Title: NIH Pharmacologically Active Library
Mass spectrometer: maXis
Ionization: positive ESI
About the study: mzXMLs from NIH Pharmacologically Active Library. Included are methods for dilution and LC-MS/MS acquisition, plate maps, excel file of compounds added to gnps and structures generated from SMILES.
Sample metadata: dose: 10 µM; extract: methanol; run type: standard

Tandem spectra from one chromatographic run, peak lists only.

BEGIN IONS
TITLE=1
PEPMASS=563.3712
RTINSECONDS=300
76.0704 55
112.0765 52
133.9896 46
177.1192 61
184.1323 45
262.8908 50
280.1588 43
283.8621 36
289.0665 30
326.3175 24
331.2137 100
349.9041 9
350.1685 32
352.8888 33
354.2023 25
364.2740 33
398.9059 25
430.8610 23
456.1919 27
466.2621 28
478.8956 17
515.3438 52
526.2809 29
561.2561 34
561.3409 47
END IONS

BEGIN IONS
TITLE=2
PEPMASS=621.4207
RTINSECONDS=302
189.0202 27
213.9832 17
234.9397 11
288.9211 15
291.1208 25
301.1418 19
341.2283 16
371.9186 18
374.9185 14
376.8440 21
379.8752 21
391.1489 18
391.7947 22
420.8153 18
434.8196 12
436.1279 16
450.8093 28
480.2424 16
488.0198 11
493.7257 13
495.7887 12
495.9527 5
499.1758 16
502.9939 22
525.2314 13
601.4886 18
602.7927 7
609.6187 12
615.5002 14
618.5654 6
619.3930 84
621.4145 100
END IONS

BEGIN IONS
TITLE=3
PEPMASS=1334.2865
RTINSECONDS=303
288.2347 32
301.1556 17
327.0082 14
330.4001 14
339.2239 12
363.2378 21
373.4363 12
412.9085 21
413.2688 100
414.2725 67
416.1169 14
432.7138 27
554.3979 27
647.5679 19
650.5798 20
658.7173 14
679.7595 17
684.3648 16
706.6876 18
737.1132 13
852.7620 24
874.2783 18
896.0627 21
901.9825 18
913.8986 16
943.9485 12
986.1810 18
1006.8511 16
1020.6210 14
1022.9368 22
1043.5814 19
1057.6058 13
1062.9719 15
1081.7814 17
1180.9280 15
1206.0032 13
END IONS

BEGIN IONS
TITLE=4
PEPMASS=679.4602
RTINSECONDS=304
123.1175 76
136.9267 67
145.1585 36
201.8988 76
228.1229 67
292.9574 69
329.8613 60
357.2166 69
359.2281 31
376.8439 50
389.1400 31
396.9803 66
403.9703 74
409.2558 48
422.8182 79
447.1277 69
451.1263 100
454.8922 52
456.4471 26
461.2048 47
542.7675 43
546.7857 76
546.9858 43
573.0677 93
596.9820 57
617.1060 57
621.4099 53
660.3938 59
674.8544 79
675.2474 36
676.1217 33
677.3229 78
END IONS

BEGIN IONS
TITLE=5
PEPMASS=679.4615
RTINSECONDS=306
120.9869 5
180.9487 8
196.0762 6
210.0536 4
220.9093 4
238.9439 5
264.1801 5
274.9400 5
291.1548 5
319.1952 4
329.9120 4
330.0602 3
332.2950 4
339.1360 4
385.0209 6
388.2416 4
403.9904 4
439.1258 3
454.3194 5
474.7758 4
487.8001 6
488.8601 5
492.9788 5
515.1362 3
516.7321 5
516.8135 5
553.3958 5
609.4617 4
618.2488 5
619.3628 4
628.3206 4
637.3778 5
646.9554 5
667.8516 5
670.8278 4
679.4630 100
END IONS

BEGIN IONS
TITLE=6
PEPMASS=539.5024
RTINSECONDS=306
95.0084 42
96.0121 38
103.0237 36
109.0983 41
115.9570 46
139.1107 40
150.9633 47
172.9746 46
249.9998 42
250.9069 45
252.8716 53
279.9825 43
282.7299 73
297.2209 39
298.8013 48
317.9199 31
321.9355 49
327.9952 40
335.1710 40
341.9310 35
348.9667 34
364.9203 41
365.7800 33
370.9713 40
386.4672 100
386.6511 43
396.8536 49
401.1950 34
413.9034 40
441.2220 36
444.7532 45
453.9479 49
480.4825 38
498.5003 48
511.9070 33
537.4023 39
END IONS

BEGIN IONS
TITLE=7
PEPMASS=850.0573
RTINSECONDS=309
131.1093 29
175.9767 27
194.9852 20
205.8203 20
208.2602 29
227.9184 25
309.1343 24
319.9406 27
330.9863 20
339.9463 19
346.9765 17
359.9413 23
388.9868 29
409.8517 24
436.9594 20
449.9686 17
461.7134 16
509.8193 20
530.8382 28
542.4752 18
560.7751 18
561.9871 23
571.7771 17
574.7650 18
585.0936 21
637.1362 22
641.3027 18
655.3398 17
655.9769 49
675.9772 41
693.9597 23
807.8893 23
807.9979 100
809.0024 35
809.9667 18
810.0208 25
END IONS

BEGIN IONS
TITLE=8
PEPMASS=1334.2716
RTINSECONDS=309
251.1337 29
295.1074 33
301.1387 35
361.2036 20
364.2436 25
400.1470 23
401.1948 27
409.1751 23
411.2874 31
413.2664 100
413.4740 21
414.2632 34
417.7098 15
446.9214 15
451.0712 21
679.7957 18
688.6929 24
708.1855 20
723.8427 28
779.7685 31
851.5242 24
851.6752 18
860.5384 17
873.3838 22
939.7520 43
943.9910 23
986.7996 35
1007.9247 21
1032.5966 19
1051.4915 17
1071.6389 31
1079.5172 18
1091.7341 21
1112.5803 20
1246.6837 16
1316.8995 16
END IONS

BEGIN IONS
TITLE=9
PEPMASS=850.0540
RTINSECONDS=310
128.9600 21
154.9953 15
175.9794 12
227.9274 29
236.9665 12
243.9474 10
248.9151 10
295.1894 14
319.9350 14
359.9413 19
360.9199 17
388.9986 11
391.9285 13
413.2635 13
424.8299 17
434.9190 16
454.9981 14
488.6705 15
516.8267 19
516.9805 16
522.8802 12
563.9643 15
565.6259 15
583.9996 11
619.8231 10
635.9461 11
638.8555 10
655.9811 11
693.9520 12
697.0068 11
710.8840 17
725.7180 10
753.7076 13
807.9977 100
808.3362 12
809.0034 42
END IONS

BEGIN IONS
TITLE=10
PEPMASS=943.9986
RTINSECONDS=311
107.9662 38
133.9804 45
156.0900 35
193.0696 54
278.1935 24
307.2756 41
315.1508 45
369.1985 40
432.8091 26
516.9310 22
522.7438 30
567.7772 28
574.7222 39
587.8073 32
590.0146 21
603.3058 30
607.6841 28
611.9157 22
617.7341 37
620.8048 27
660.7980 28
669.4417 33
698.5633 22
700.5531 28
710.7303 33
718.9730 28
721.7133 47
765.1270 31
783.6918 22
789.6928 38
825.6988 38
876.9875 28
893.9312 34
903.0110 32
911.3494 23
943.9940 100
END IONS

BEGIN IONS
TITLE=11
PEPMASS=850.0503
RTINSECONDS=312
135.0003 15
156.9690 16
226.9580 10
236.9574 11
258.9719 11
299.9273 14
304.6715 15
309.9293 12
319.9280 13
372.0069 10
419.9217 18
420.0033 11
441.8449 13
451.9557 13
457.1830 14
514.0435 16
517.0667 12
543.9691 36
563.9423 18
563.9800 10
638.7702 11
644.8712 10
651.5041 16
675.9819 18
693.7741 12
695.9611 13
696.0143 10
713.1360 11
721.6813 12
804.8377 12
807.4937 10
807.7821 17
807.9984 100
808.3083 13
809.0061 15
810.0464 11
END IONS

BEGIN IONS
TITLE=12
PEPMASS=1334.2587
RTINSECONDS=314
190.0286 11
213.9541 21
409.7272 8
410.3438 20
412.3459 17
413.1910 19
413.2682 100
414.2607 21
430.0230 20
447.0606 22
466.0862 15
564.8977 12
630.3627 8
670.8537 14
671.0651 6
672.4681 21
676.1376 11
678.9869 11
693.7901 25
747.7207 24
760.1312 15
830.9174 15
867.8936 8
876.2984 16
943.2642 11
944.9582 12
964.1431 17
978.7828 23
999.0107 20
1038.6436 16
1097.8923 23
1100.5186 7
1101.1987 4
1250.9822 9
END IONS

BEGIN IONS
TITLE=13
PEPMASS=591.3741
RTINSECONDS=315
156.9566 27
200.0677 23
213.1019 30
216.1752 23
224.1037 35
268.8948 26
343.2092 29
357.9091 25
362.9686 19
371.2512 25
430.2858 23
465.8112 29
472.2724 23
473.3154 26
487.3123 22
501.9233 23
503.3154 28
530.3801 15
545.3619 28
545.4045 24
546.3665 22
547.9313 14
589.3622 15
591.3745 100
END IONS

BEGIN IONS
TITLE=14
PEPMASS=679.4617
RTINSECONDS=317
109.8730 18
110.0316 35
133.9919 16
184.1053 23
242.9258 19
291.1920 17
296.9188 17
332.9300 17
342.8883 20
357.1187 13
374.8722 26
390.9874 23
391.8458 22
409.1228 24
415.1512 14
418.8822 23
466.7737 17
484.8767 19
490.1236 13
531.9761 18
533.8138 18
537.8265 20
547.4792 22
564.9824 12
565.1291 5
586.1339 15
591.1026 14
635.0281 12
648.8295 10
671.9568 25
676.4114 18
677.4340 34
677.4609 26
677.6025 8
679.4608 100
END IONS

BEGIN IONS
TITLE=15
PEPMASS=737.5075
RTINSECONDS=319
135.0005 18
161.0143 16
215.9060 10
226.2719 14
233.0520 13
241.0032 16
263.1296 12
276.9401 14
303.8937 17
324.8271 16
341.9271 13
347.1211 14
368.1512 18
384.7863 14
387.8846 12
402.8549 18
413.2716 11
414.8552 11
426.2710 21
434.6701 10
466.8295 18
491.8788 10
499.1712 10
506.3291 12
508.8087 10
565.9479 14
568.7306 11
580.7545 10
584.0878 12
604.7828 11
634.2759 18
643.7343 13
659.7289 13
686.1204 10
721.5999 11
737.5031 100
END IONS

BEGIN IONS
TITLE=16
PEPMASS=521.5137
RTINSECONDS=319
151.9748 57
156.9465 45
170.9700 73
192.8732 57
261.1318 53
274.9729 72
275.9341 35
282.0174 48
293.0357 57
294.8647 57
301.1762 60
306.9755 58
307.0627 28
307.2545 28
323.2293 55
324.2463 75
336.9110 50
340.0711 40
340.3244 20
348.1899 65
351.0330 43
363.2567 52
383.9357 65
396.4807 100
433.9276 58
476.2845 73
477.0680 50
483.4468 8
END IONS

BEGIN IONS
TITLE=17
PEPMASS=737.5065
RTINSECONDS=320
58.8927 7
135.0052 7
158.9250 5
215.1026 4
221.0305 5
223.1096 7
246.9127 7
287.8057 5
288.8940 6
307.1674 7
314.2046 5
359.8168 6
372.6751 7
379.2548 5
387.2108 5
408.8653 6
419.0371 7
430.7330 5
434.1226 8
456.9788 6
464.7850 7
465.2528 6
476.7943 5
503.7976 5
534.9273 5
605.0375 6
607.6546 5
615.4063 5
628.6346 6
663.6404 5
667.6765 5
678.4162 5
692.9198 6
719.8805 6
735.5037 7
737.4988 100
END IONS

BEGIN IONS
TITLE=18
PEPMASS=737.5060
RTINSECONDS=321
150.9754 3
155.0820 4
158.9676 5
190.8854 3
195.9702 4
331.2180 5
334.9338 4
338.9268 3
344.9552 4
368.1282 3
387.2419 3
388.7905 4
413.2594 4
413.8665 3
413.9030 4
415.1469 4
422.0653 3
434.9438 4
440.9164 3
446.8311 5
448.1128 4
455.7922 4
459.8079 3
477.4678 4
492.1038 4
500.9513 3
554.9366 3
623.8480 3
661.4452 3
707.5605 3
710.2471 3
719.1060 3
727.3272 3
732.0045 4
732.5592 3
737.5000 100
END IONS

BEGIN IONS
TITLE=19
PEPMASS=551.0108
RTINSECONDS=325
46.9127 64
101.9456 35
115.9626 100
117.9606 36
119.9579 45
150.0280 41
155.1142 41
166.0381 34
198.0345 36
215.9205 33
226.9129 36
229.8937 40
229.9359 50
237.9509 44
247.9143 40
248.9244 29
254.1008 54
259.9591 38
280.0687 31
282.1877 50
292.8959 34
299.1830 30
310.1814 32
321.9244 47
337.8467 31
368.4490 52
372.0834 30
395.4865 49
399.0130 44
411.1339 29
411.1863 38
447.2537 37
447.4768 43
529.8571 40
545.9712 30
548.3129 48
END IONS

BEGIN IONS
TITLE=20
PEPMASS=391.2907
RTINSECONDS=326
121.0251 27
147.1144 17
149.0237 100
149.0544 19
168.1425 8
185.9000 19
188.1072 17
190.8606 19
193.0832 20
210.1398 20
216.9189 22
240.9382 21
256.9194 14
266.1599 11
269.2535 19
276.8571 16
280.1419 21
295.0217 23
310.7775 18
314.1302 11
332.2002 16
352.1747 21
389.2457 28
END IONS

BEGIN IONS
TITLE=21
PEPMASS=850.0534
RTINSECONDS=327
149.9524 23
175.0064 20
279.9188 23
288.9242 23
304.9145 22
319.9669 21
344.9144 21
349.9969 21
359.9600 25
388.9910 20
391.9401 25
431.9562 20
444.6772 22
444.8618 20
454.9045 22
471.9453 23
492.8412 22
513.9437 19
521.9565 22
543.9593 44
544.2704 21
548.8582 21
564.9337 23
566.7859 19
581.9586 20
583.9673 26
592.0026 31
675.0658 19
680.1067 23
696.0085 28
765.0933 22
778.0406 19
808.0044 100
808.1108 20
809.0051 40
810.0400 20
END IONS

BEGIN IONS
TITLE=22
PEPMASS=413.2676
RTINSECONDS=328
98.1376 34
100.9713 30
114.9518 23
134.9403 28
148.8650 12
166.0817 31
171.8716 28
188.0636 42
194.1106 26
205.0699 22
227.0718 27
249.1379 24
292.1095 15
295.1893 20
303.0649 30
313.9644 11
314.1902 26
319.1628 24
349.1559 27
350.0193 28
352.2719 100
355.2292 19
356.2765 33
359.1373 25
367.1512 18
END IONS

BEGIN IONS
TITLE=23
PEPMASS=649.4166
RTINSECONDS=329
83.0671 45
225.9395 18
229.9118 24
237.0062 24
262.8971 36
271.1544 30
305.0013 30
317.1570 30
342.7444 33
343.2088 38
354.9441 41
366.9910 34
381.1133 12
394.3236 38
427.7761 22
428.4926 12
432.8708 55
436.7844 34
458.7969 28
475.3738 24
522.7343 28
523.2805 33
543.4581 35
545.3946 40
548.1124 36
549.6418 38
551.1593 47
561.3641 26
583.8518 42
602.9142 12
603.3906 60
603.4103 44
604.2393 14
604.4003 63
647.4001 32
649.4208 100
END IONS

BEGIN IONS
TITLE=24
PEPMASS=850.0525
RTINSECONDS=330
135.0004 15
175.9872 11
228.9742 14
258.9652 13
262.9068 15
291.9395 14
299.9270 13
359.9298 13
359.9562 12
368.9840 12
431.9438 13
442.0077 11
450.9568 12
452.9412 15
460.9822 11
471.9605 17
503.4801 18
523.9910 11
557.8143 13
563.9382 12
563.9985 11
564.9722 12
581.9202 11
590.4299 12
618.4856 15
632.8378 13
654.0358 14
676.0694 12
694.0063 17
694.0618 15
748.0408 11
783.3624 13
808.0096 100
809.0062 40
810.0146 14
812.0861 11
END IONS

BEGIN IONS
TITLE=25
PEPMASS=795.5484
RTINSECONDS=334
129.9870 10
133.9964 10
181.9485 13
227.1888 9
247.9049 11
278.8909 7
311.1240 9
327.9336 12
335.1961 10
338.9781 8
339.9719 10
368.9114 8
405.2270 11
406.3095 8
406.9155 10
429.2923 8
436.8261 10
456.7657 11
470.1205 9
485.6875 9
497.2030 10
511.0737 9
517.0211 7
531.8381 11
553.0253 13
554.7584 10
600.0686 8
619.1095 13
621.1415 9
625.3998 12
642.9667 13
647.8966 9
648.6111 8
677.9285 9
773.5338 9
795.5485 100
END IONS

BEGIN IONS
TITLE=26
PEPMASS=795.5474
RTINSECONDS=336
107.9662 8
121.0219 6
132.9877 9
180.9807 8
201.0456 8
248.0178 7
260.7717 5
273.0094 8
290.9170 10
301.1313 5
303.9250 6
312.1335 7
338.9013 7
348.8438 8
389.2459 7
390.9362 5
392.3108 5
409.8195 6
421.8610 9
435.7621 8
438.8044 7
442.0372 9
448.7788 7
502.4850 7
522.7983 6
522.8301 7
546.7902 6
574.2593 9
628.0009 5
630.6071 6
631.1470 6
635.9913 6
677.9548 5
720.3877 7
793.3882 6
795.5502 100
END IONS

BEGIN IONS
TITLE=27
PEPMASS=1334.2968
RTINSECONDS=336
216.9249 21
301.1451 25
302.0369 23
410.1540 21
413.2640 100
413.3242 8
414.2580 26
414.2866 27
430.2456 22
519.2910 20
602.1085 16
613.7878 30
613.9061 39
617.7932 5
672.7102 15
717.9539 9
745.1753 21
745.6861 13
861.1282 16
864.4370 9
866.7441 16
886.7273 15
891.1957 24
930.6771 9
943.9482 18
971.8082 18
971.9075 17
978.9003 24
1013.3914 12
1026.8678 17
1031.5927 20
1042.6941 35
1066.9790 13
1090.6428 14
1125.7837 19
1203.4330 12
END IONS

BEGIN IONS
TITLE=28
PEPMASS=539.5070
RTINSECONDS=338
95.0064 35
137.1411 55
140.0747 37
158.9651 57
166.0177 47
214.9625 46
217.1478 36
221.9783 54
225.2342 41
228.0627 40
286.2681 58
288.0927 50
306.8570 41
311.2937 49
313.2034 59
314.8434 49
326.9182 58
335.9583 50
338.8904 52
341.1180 38
342.9105 47
370.9826 49
377.4662 67
379.0610 40
386.4592 65
395.4790 100
395.9975 55
418.8945 37
442.4852 47
451.9509 45
452.9669 43
460.9953 51
483.2828 48
496.8883 47
510.0936 39
517.1074 45
END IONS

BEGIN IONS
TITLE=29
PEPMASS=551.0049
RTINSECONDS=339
95.0084 100
107.9662 48
115.9675 95
116.9628 34
117.9613 57
119.9623 44
123.0159 59
125.9627 34
166.0280 36
167.9415 50
248.9026 22
258.9623 43
285.9988 26
289.1536 74
307.1640 39
321.9390 34
337.8288 52
339.9391 25
341.9272 44
370.9751 38
394.3991 28
395.8392 25
398.8623 40
398.9497 43
412.9563 43
432.8257 30
433.9320 29
438.3170 34
453.2001 60
478.9088 39
479.2050 34
523.9459 40
545.2790 51
545.9717 32
548.8654 40
END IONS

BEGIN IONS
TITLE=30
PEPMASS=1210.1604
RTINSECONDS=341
95.0918 5
233.0904 24
234.0923 10
251.0927 7
257.8104 7
275.8018 10
287.2218 20
288.2058 6
289.1542 100
290.1502 11
292.8108 4
293.1651 7
307.1617 13
308.1657 9
526.7009 5
565.3088 4
626.8990 6
638.8856 11
655.3602 7
717.8098 7
728.0629 5
748.0031 4
751.8292 8
755.6814 7
764.1195 12
915.4513 6
943.9584 13
944.0102 6
945.0002 6
945.2510 9
949.9134 9
964.1175 7
966.4734 7
971.6964 6
978.6512 5
1085.4891 10
END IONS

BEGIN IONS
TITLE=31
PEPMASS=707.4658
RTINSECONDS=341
145.1033 81
158.9676 75
171.1002 87
185.0138 70
213.1163 53
216.9219 64
233.0885 60
285.7194 36
288.2008 66
290.1367 94
300.2444 32
312.8653 75
321.1429 100
322.3496 62
412.9035 57
436.7930 83
439.2422 81
447.9528 74
523.5995 40
550.6924 70
556.4474 55
580.9894 53
583.7656 72
603.4278 53
608.6949 64
619.3920 66
621.4146 62
625.7734 79
640.4310 68
641.3430 53
661.4373 51
662.4449 51
663.4423 55
664.4557 60
685.4636 45
691.9349 58
END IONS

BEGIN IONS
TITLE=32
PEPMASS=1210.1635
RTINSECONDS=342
111.9269 11
120.9693 30
181.9780 34
229.0796 26
232.8575 21
233.0914 30
243.9473 18
287.2053 21
288.1601 20
288.2142 19
289.1522 100
290.1705 25
295.1996 21
307.1637 27
352.8998 16
373.2245 13
503.8509 19
657.7772 14
669.9356 21
678.6542 14
681.9350 19
690.2866 16
702.7087 13
730.8148 14
776.8254 20
798.3232 15
806.8823 21
842.7074 17
921.9963 16
933.0219 18
933.6785 20
943.9417 20
975.9257 18
979.4666 19
1017.2087 24
1088.4285 22
END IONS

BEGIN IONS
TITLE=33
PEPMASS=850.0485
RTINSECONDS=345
55.9385 34
102.0320 23
121.0962 26
177.0025 23
214.9681 21
245.9657 32
250.9160 24
267.0048 23
268.9270 18
289.9704 25
320.9394 24
329.2431 20
340.9081 21
364.9882 28
371.9489 22
433.7946 24
434.8232 25
470.3922 29
508.9565 19
543.9592 20
552.7537 23
669.2246 23
676.9855 22
695.0267 23
713.2786 25
772.1171 24
808.0019 100
808.3696 28
808.9407 21
809.0008 38
830.9677 33
846.4700 21
846.5123 33
847.5383 37
848.0540 23
848.5236 19
END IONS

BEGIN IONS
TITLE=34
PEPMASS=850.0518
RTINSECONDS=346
161.8462 12
173.9916 10
225.9306 9
228.9080 13
243.1212 11
245.9253 11
245.9534 14
319.9294 15
334.3731 10
396.9206 9
439.2880 11
451.9507 8
452.8142 8
452.9498 10
459.7823 8
462.2694 9
468.8311 9
523.9501 10
535.8066 8
543.9454 20
544.9532 10
563.9940 11
581.0804 9
590.9185 10
641.8116 15
658.5483 8
675.9622 11
676.9392 8
684.0468 9
738.9131 9
772.0511 9
807.9982 100
809.0031 9
810.0005 10
810.0798 8
846.5424 10
END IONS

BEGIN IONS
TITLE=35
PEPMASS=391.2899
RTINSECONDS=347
66.0812 26
94.1219 23
107.0025 21
144.9044 25
149.0247 100
149.0618 7
150.0314 40
157.0836 23
172.8933 27
185.1166 18
190.8964 30
199.8874 31
202.1279 22
202.9521 18
216.9190 27
240.1326 3
240.9723 21
249.1914 28
257.0695 27
264.9082 20
301.2176 19
305.0431 17
305.3352 10
306.1252 35
332.0951 19
376.2953 21
END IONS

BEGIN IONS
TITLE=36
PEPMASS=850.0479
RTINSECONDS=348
129.9882 17
147.8590 19
226.9520 11
256.9675 13
266.9172 11
311.8065 14
321.9745 12
328.9545 15
330.9827 10
339.9279 14
357.2353 14
359.9602 20
391.9718 11
417.2340 12
449.9517 12
451.9466 12
465.1754 13
480.2335 11
521.7476 11
530.7969 12
543.9596 20
555.0681 11
563.9670 22
597.7552 10
630.9920 13
653.7969 10
655.9455 10
675.9690 20
693.9992 13
695.9563 12
738.4265 14
806.0631 10
807.9976 100
809.0034 33
810.0460 10
843.3376 13
END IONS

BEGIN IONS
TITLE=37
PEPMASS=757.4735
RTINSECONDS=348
165.0727 55
175.9820 58
187.9682 40
231.1085 46
243.1026 68
265.2129 48
292.0587 54
299.8410 34
303.1517 41
317.2068 46
327.2061 36
327.8472 58
372.8633 65
385.2432 34
389.2773 48
391.1960 100
429.1688 35
435.2221 45
456.2003 34
469.6892 59
487.2549 39
514.1290 34
531.2647 31
544.9023 54
547.7586 36
559.9412 41
578.7752 43
586.0327 33
592.1046 48
626.1568 36
645.7406 60
658.6711 38
662.9021 65
711.9510 46
717.4579 41
747.4099 49
END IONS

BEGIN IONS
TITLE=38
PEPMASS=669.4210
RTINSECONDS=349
84.9038 3
126.0632 3
133.9112 4
139.0804 4
155.0672 4
170.0961 4
175.1250 4
177.0927 4
190.9240 4
192.1001 3
199.0951 3
200.1042 3
210.8821 3
215.0939 7
229.0918 3
239.7350 3
243.1192 3
244.1122 3
250.1759 3
272.9141 3
273.1278 4
277.1786 4
287.1462 3
298.8734 4
331.1649 6
331.9539 4
332.2440 4
419.2234 4
424.7771 3
435.2305 5
466.1504 3
490.0090 3
503.5742 3
557.2648 3
597.5267 3
669.4173 100
END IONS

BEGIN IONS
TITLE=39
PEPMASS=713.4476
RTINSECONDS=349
140.0865 14
177.1139 5
185.0761 21
202.0459 17
234.1745 19
257.9543 19
269.2081 25
299.7756 20
321.2072 21
325.1608 11
329.7708 13
335.9254 26
371.2357 14
377.1917 15
408.0286 23
413.2676 17
428.7484 16
450.8388 15
465.1556 39
479.2615 21
543.7090 22
553.7419 14
554.2620 13
566.3505 15
584.1312 28
601.4202 17
612.8661 15
641.3330 17
646.0695 5
651.4125 13
676.8618 23
698.7104 19
710.0883 5
713.4435 100
END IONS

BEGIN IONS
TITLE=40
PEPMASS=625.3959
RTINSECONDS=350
100.0933 4
101.0633 5
112.0470 5
123.1218 5
166.8444 5
171.0729 6
183.0993 7
184.9461 7
186.0765 5
199.0935 9
216.0931 5
218.9433 4
219.0818 5
230.1201 5
233.1006 5
244.1308 5
259.1157 5
271.1512 5
287.1359 7
315.1612 4
336.0676 5
353.7304 4
357.1336 5
357.1675 5
361.1014 5
375.1920 6
455.3123 5
479.7407 4
513.2448 4
521.0385 4
554.2928 4
619.7932 7
621.9207 5
623.4255 5
623.8679 5
625.3923 100
END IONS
